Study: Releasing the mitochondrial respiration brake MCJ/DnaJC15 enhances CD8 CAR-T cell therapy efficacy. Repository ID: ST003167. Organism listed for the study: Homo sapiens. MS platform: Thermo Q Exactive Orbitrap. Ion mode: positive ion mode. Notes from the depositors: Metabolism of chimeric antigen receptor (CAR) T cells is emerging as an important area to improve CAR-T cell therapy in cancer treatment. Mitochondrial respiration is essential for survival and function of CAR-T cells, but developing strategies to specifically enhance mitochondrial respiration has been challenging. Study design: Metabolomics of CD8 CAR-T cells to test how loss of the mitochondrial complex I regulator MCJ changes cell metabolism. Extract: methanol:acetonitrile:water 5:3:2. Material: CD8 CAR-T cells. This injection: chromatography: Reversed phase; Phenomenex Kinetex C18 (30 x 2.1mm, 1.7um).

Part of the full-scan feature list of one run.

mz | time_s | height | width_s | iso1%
151.035 | 8 | 1.4e6 | 1 | 10
600.283 | 8 | 9.7e5 | 1 | -
128.019 | 8 | 4.5e5 | 1 | -
110.009 | 8 | 2.0e5 | 1 | -
165.051 | 8 | 1.3e5 | 1 | -
192.062 | 8 | 1.2e5 | 1 | -
430.914 | 8 | 1.3e7 | 1 | -
362.926 | 8 | 9.1e6 | 1 | -
498.901 | 8 | 6.9e6 | 1 | -
566.888 | 8 | 6.0e6 | 1 | -
634.876 | 8 | 4.4e6 | 1 | -
270.978 | 8 | 2.3e6 | 1 | -
294.939 | 8 | 2.1e6 | 1 | -
135.003 | 8 | 2.0e6 | 2 | -
623.007 | 8 | 1.7e6 | 1 | -
446.888 | 8 | 1.5e6 | 1 | -
378.900 | 8 | 1.2e6 | 1 | -
690.995 | 8 | 8.1e5 | 1 | -
123.040 | 8 | 5.2e5 | 1 | -
582.273 | 8 | 5.1e5 | 1 | -
403.233 | 8 | 4.7e5 | 1 | -
304.894 | 8 | 4.5e5 | 1 | -
376.942 | 8 | 3.5e5 | 1 | -
263.146 | 8 | 3.4e5 | 1 | -
130.086 | 8 | 2.3e5 | 4 | -
100.024 | 8 | 1.8e5 | 1 | -
448.290 | 8 | 1.4e5 | 1 | -
90.526 | 8 | 1.3e5 | 1 | -
97.991 | 8 | 1.3e5 | 1 | -
226.951 | 8 | 3.9e7 | 1 | 3
158.964 | 8 | 9.3e6 | 1 | -
90.977 | 8 | 7.2e6 | 1 | -
419.045 | 8 | 5.6e6 | 2 | 11
420.885 | 8 | 4.9e6 | 2 | -
242.925 | 8 | 4.3e6 | 1 | -
352.898 | 8 | 3.9e6 | 2 | -
488.872 | 8 | 2.6e6 | 1 | -
487.032 | 8 | 2.2e6 | 2 | -
556.860 | 8 | 2.1e6 | 1 | -
555.020 | 8 | 1.8e6 | 1 | -
